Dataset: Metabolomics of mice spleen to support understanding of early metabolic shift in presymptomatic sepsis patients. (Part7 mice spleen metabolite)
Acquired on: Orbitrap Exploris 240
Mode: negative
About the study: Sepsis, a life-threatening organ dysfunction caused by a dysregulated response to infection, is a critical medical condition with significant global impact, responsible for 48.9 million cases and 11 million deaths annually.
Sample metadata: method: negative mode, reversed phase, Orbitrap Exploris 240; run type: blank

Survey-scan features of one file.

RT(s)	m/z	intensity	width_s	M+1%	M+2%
582	385.163	3.4e4	12	-	-
582	305.870	3.3e4	46	-	-
582	147.935	3.1e4	5	-	-
582	156.895	3.1e4	6	-	-
582	214.926	3.0e4	6	-	-
582	480.793	2.3e4	6	-	-
582	611.717	2.2e4	5	-	-
582	550.799	3.8e4	6	-	-
582	355.849	3.4e4	25	-	-
582	414.851	3.4e4	26	-	-
582	365.884	3.3e4	12	-	-
582	221.842	2.9e4	8	-	-
582	404.954	2.4e4	7	-	-
582	174.961	2.4e4	7	-	-
583	244.884	2.6e4	7	-	-
583	129.933	2.5e4	6	-	-
583	535.807	2.5e4	7	-	-
583	181.977	2.2e4	6	-	-
584	162.934	4.3e4	10	-	-
584	343.893	3.7e4	6	-	-
584	274.960	3.6e4	72	-	-
584	216.870	3.6e4	18	-	-
584	189.940	2.9e4	15	-	-
584	246.908	2.8e4	6	-	-
584	178.904	2.7e4	6	-	-
584	188.888	4.4e4	84	-	-
584	451.808	3.6e4	15	-	-
584	261.881	3.3e4	11	-	-
584	138.899	2.5e4	11	-	-
584	236.879	2.5e4	4	-	-
585	541.824	4.2e4	60	-	-
585	860.677	3.7e4	18	-	-
585	778.711	3.6e4	9	-	-
585	464.164	3.1e4	11	-	-
585	187.098	2.9e4	12	-	-
585	488.808	2.9e4	5	-	-
585	237.959	2.3e4	3	-	-
586	324.908	3.9e4	22	-	-
586	393.172	2.4e4	4	-	-
586	141.936	3.9e4	18	-	-
586	407.879	3.6e4	21	-	-
586	204.897	3.6e4	8	-	-
586	327.906	3.4e4	9	-	-
587	204.974	3.9e4	5	-	-
587	184.890	2.6e4	6	-	-
587	86.947	2.6e4	5	-	-
587	134.988	2.4e4	7	-	-
588	573.789	3.9e4	23	-	-
588	124.891	3.2e4	6	-	-
588	256.921	3.1e4	7	-	-
588	406.862	4.1e4	43	-	-
588	519.778	3.5e4	14	-	-
588	450.842	2.5e4	7	-	-
589	306.908	3.3e4	29	-	-
589	292.883	3.2e4	11	-	-
589	202.929	3.2e4	3	-	-
589	336.846	2.7e4	6	-	-
589	606.787	2.6e4	5	-	-
589	130.940	2.5e4	4	-	-
590	353.213	3.7e4	4	-	-
590	507.876	3.4e4	13	-	-
590	538.801	2.4e4	4	-	-
590	176.949	3.6e4	11	-	-
590	203.074	3.1e4	5	-	-
590	191.946	2.6e4	5	-	-
590	119.033	2.5e4	7	-	-
590	386.859	2.3e4	5	-	-
591	544.819	4.1e4	62	-	-
591	397.138	3.8e4	22	-	-
591	417.849	3.7e4	16	-	-
591	398.887	3.6e4	40	-	-
591	218.952	3.5e4	16	-	-
591	135.895	2.1e4	9	-	-
592	462.878	9.4e4	50	-	-
592	248.922	4.4e4	10	-	-
592	250.884	4.4e4	46	-	-
592	756.741	4.0e4	25	-	-
592	181.907	2.5e4	4	-	-
592	219.951	8.5e4	5	-	-
592	102.934	7.7e4	20	-	-
592	316.801	6.1e4	49	-	-
592	270.971	4.5e4	79	-	-
592	343.893	3.3e4	11	-	-
593	594.838	3.4e4	21	-	-
593	146.884	3.1e4	20	-	-
593	221.842	3.1e4	11	-	-
594	128.871	3.3e4	22	-	-
594	86.947	3.2e4	10	-	-
594	131.935	2.8e4	7	-	-
594	178.949	2.2e4	7	-	-
594	339.807	4.8e4	128	-	-
594	187.889	4.0e4	14	-	-
594	285.853	3.9e4	44	-	-
594	242.852	3.1e4	3	-	-
594	582.881	2.5e4	4	-	-
595	690.751	3.7e4	5	-	-
595	539.825	3.5e4	12	-	-
595	237.959	3.3e4	6	-	-
596	390.872	5.2e4	34	-	-
596	162.934	5.2e4	11	-	-
596	259.872	4.9e4	16	-	-
596	201.867	4.0e4	22	-	-
596	143.914	3.8e4	11	-	-
596	178.904	3.3e4	5	-	-
596	426.103	3.1e4	14	-	-
596	654.721	2.8e4	7	-	-
596	312.836	4.4e4	7	-	-
596	235.827	4.0e4	12	-	-
596	202.929	3.9e4	16	-	-
596	136.906	3.4e4	35	-	-
596	147.935	3.2e4	5	-	-
596	165.894	3.2e4	12	-	-
596	236.920	2.8e4	17	-	-
596	328.891	2.7e4	10	-	-
596	186.853	2.3e4	5	-	-
597	302.874	3.6e4	22	-	-
597	309.174	3.1e4	5	-	-
597	117.000	3.0e4	15	-	-
597	602.765	2.7e4	5	-	-
597	482.811	2.5e4	8	-	-
598	556.720	4.5e4	24	-	-
598	223.951	4.2e4	13	-	-
598	327.906	3.7e4	10	-	-
598	124.891	3.5e4	28	-	-
598	325.907	3.5e4	39	-	-
598	189.940	3.1e4	8	-	-
598	348.839	2.7e4	9	-	-
598	535.807	2.7e4	11	-	-
598	766.695	3.7e4	22	-	-
598	306.859	3.3e4	7	-	-
598	365.884	3.0e4	18	-	-
599	619.016	4.0e4	3	-	-
599	384.874	3.8e4	14	-	-
599	114.949	3.1e4	7	-	-
599	261.901	2.9e4	5	-	-
599	433.871	2.7e4	6	-	-
600	610.810	5.3e4	118	-	-
600	678.796	3.4e4	9	-	-
600	483.792	3.3e4	5	-	-
600	493.819	2.7e4	8	-	-
600	178.961	2.7e4	5	-	-
600	123.911	2.6e4	7	-	-
600	212.921	5.1e4	11	-	-
600	468.816	4.0e4	17	-	-
600	216.870	3.6e4	11	-	-
600	228.897	3.3e4	6	-	-
601	489.825	4.6e4	53	-	-
601	297.925	4.4e4	51	-	-
601	357.922	3.8e4	29	-	-
601	172.894	3.6e4	37	-	-
601	276.896	3.3e4	14	-	-
601	463.890	2.6e4	16	-	-
602	485.131	5.4e4	5	-	-
602	452.923	5.1e4	58	-	-
602	475.175	4.9e4	5	-	-
602	553.118	4.7e4	8	-	-
602	424.178	4.3e4	6	-	-
602	121.923	4.2e4	62	-	-
602	271.874	3.9e4	44	-	-
602	538.802	3.6e4	15	-	-
602	406.862	3.5e4	22	-	-
602	522.777	3.5e4	5	-	-
602	306.925	3.5e4	9	-	-
602	426.103	2.4e4	9	-	-
602	199.887	4.1e4	24	-	-
602	597.790	2.6e4	6	-	-
603	341.076	8.4e4	4	-	-
603	380.070	5.3e4	3	-	-
603	390.098	5.1e4	3	-	-
603	669.750	3.8e4	82	-	-
603	621.106	3.4e4	4	-	-
603	398.887	3.3e4	9	-	-
603	218.952	3.3e4	9	-	-
603	299.825	3.0e4	7	-	-
603	402.851	2.3e4	9	-	-
604	131.944	4.0e4	38	-	-
604	119.033	3.4e4	5	-	-
604	343.893	2.7e4	7	-	-
604	539.825	3.3e4	6	-	-
604	256.921	3.0e4	7	-	-
604	100.936	2.8e4	7	-	-
604	616.767	2.5e4	3	-	-
605	207.931	5.6e4	59	-	-
605	173.876	4.1e4	49	-	-
605	178.904	3.3e4	12	-	-
605	318.891	2.8e4	6	-	-
605	450.842	2.2e4	7	-	-
605	372.901	3.6e4	7	-	-
605	339.213	2.2e4	5	-	-
606	541.824	4.8e4	20	-	-
606	251.915	3.7e4	3	-	-
606	176.949	3.6e4	6	-	-
606	355.849	3.6e4	18	-	-
606	203.074	3.5e4	8	-	-
606	290.890	3.3e4	8	-	-
607	507.876	4.1e4	18	-	-
607	407.879	3.7e4	18	-	-
607	182.902	3.4e4	7	-	-
607	165.894	3.4e4	13	-	-
607	117.000	3.4e4	41	-	-
